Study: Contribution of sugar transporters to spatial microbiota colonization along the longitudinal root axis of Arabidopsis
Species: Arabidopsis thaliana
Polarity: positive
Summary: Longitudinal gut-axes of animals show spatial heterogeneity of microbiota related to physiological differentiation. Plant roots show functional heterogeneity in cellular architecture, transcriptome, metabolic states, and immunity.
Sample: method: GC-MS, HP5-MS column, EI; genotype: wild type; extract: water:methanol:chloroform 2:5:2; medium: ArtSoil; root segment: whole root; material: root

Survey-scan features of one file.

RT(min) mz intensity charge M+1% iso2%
14.62 270.131 4.0e3 - - -
14.62 115.046 3.9e3 - - -
14.62 135.043 3.7e3 - - -
14.63 291.129 3.4e4 1 31 16
14.63 105.073 3.3e4 1 10 5
14.63 305.144 3.2e4 - - -
14.63 130.073 3.0e4 - - -
14.63 131.036 2.8e4 1 15 -
14.63 201.108 2.4e4 - - -
14.63 277.148 2.3e4 - - -
14.63 274.130 2.0e4 1 32 20
14.63 307.157 2.0e4 1 31 14
14.63 83.050 1.9e4 - - -
14.63 216.091 1.8e4 - - -
14.63 364.181 1.8e4 - - -
14.63 221.086 1.7e4 1 25 17
14.63 131.068 1.4e4 - - -
14.63 374.166 1.4e4 1 33 -
14.63 100.057 1.3e4 - - -
14.63 163.070 1.3e4 - - -
14.63 306.147 1.3e4 - - -
14.63 143.054 1.3e4 - - -
14.63 232.116 1.1e4 - - -
14.63 150.054 1.1e4 - - -
14.63 262.131 1.1e4 - - -
14.63 300.147 1.0e4 - - -
14.63 343.148 9.9e3 - - -
14.63 376.179 9.5e3 1 34 15
14.63 269.127 9.1e3 - - -
14.63 365.185 8.6e3 - - -
14.63 101.042 8.0e3 - - -
14.63 278.147 7.1e3 - - -
14.63 466.229 7.1e3 1 36 20
14.63 203.096 7.1e3 - - -
14.63 464.218 7.0e3 1 40 -
14.63 323.157 7.0e3 - - -
14.63 344.153 6.9e3 - - -
14.63 75.105 6.6e3 - - -
14.63 172.096 6.6e3 - - -
14.63 246.111 6.5e3 - - -
14.63 175.062 6.3e3 - - -
14.63 72.040 6.2e3 - - -
14.63 134.048 6.0e3 - - -
14.63 202.107 6.0e3 - - -
14.63 243.111 5.6e3 - - -
14.63 245.115 5.1e3 - - -
14.63 102.044 4.9e3 - - -
14.63 268.120 4.8e3 - - -
14.63 91.053 4.7e3 - - -
14.63 173.086 4.6e3 - - -
14.63 302.141 4.6e3 - - -
14.63 128.056 4.6e3 - - -
14.63 279.144 4.6e3 - - -
14.63 270.127 4.1e3 - - -
14.63 358.171 4.1e3 - - -
14.63 333.159 3.8e3 - - -
14.66 227.101 5.2e3 - - -
14.67 192.095 4.6e3 - - -
14.67 244.092 5.4e3 - - -
14.67 206.106 5.0e3 - - -
14.67 131.083 3.8e3 - - -
14.67 156.121 2.2e4 1 17 5
14.67 174.114 1.7e4 1 19 10
14.67 317.227 6.2e3 1 36 -
14.67 230.120 5.0e3 - - -
14.67 157.120 3.8e3 - - -
14.69 189.089 9.4e3 - - -
14.69 273.116 8.7e3 1 26 13
14.69 206.109 5.8e3 - - -
14.70 303.122 1.1e4 1 25 -
14.70 133.059 5.6e3 - - -
14.71 131.037 7.4e3 - - -
14.71 133.016 5.2e3 - - -
14.71 467.215 3.9e3 1 48 -
14.71 110.022 2.6e4 - - -
14.71 218.111 1.8e4 - - -
14.71 191.093 1.4e4 1 22 9
14.71 361.170 1.0e4 1 40 -
14.71 219.107 7.2e3 1 20 -
14.71 78.026 5.8e3 - - -
14.71 467.220 4.6e3 - - -
14.71 333.168 3.9e3 - - -
14.71 203.093 3.6e3 - - -
14.72 450.215 7.5e3 1 42 20
14.72 331.158 5.1e3 - - -
14.72 169.070 4.7e3 - - -
14.75 117.037 3.1e4 1 11 -
14.75 299.242 1.6e4 1 24 -
14.75 129.038 1.3e4 - - -
14.77 324.159 8.1e3 1 26 12
14.77 294.120 3.8e3 - - -
14.78 100.057 4.5e3 - - -
14.78 277.149 4.4e3 - - -
14.78 235.117 4.1e3 1 25 8
14.78 157.069 3.6e4 1 15 7
14.78 129.072 2.7e4 - - -
14.78 160.080 2.6e4 - - -
14.78 103.058 1.8e4 - - -
14.78 89.042 1.3e4 1 12 -
14.78 133.053 9.9e3 1 18 -
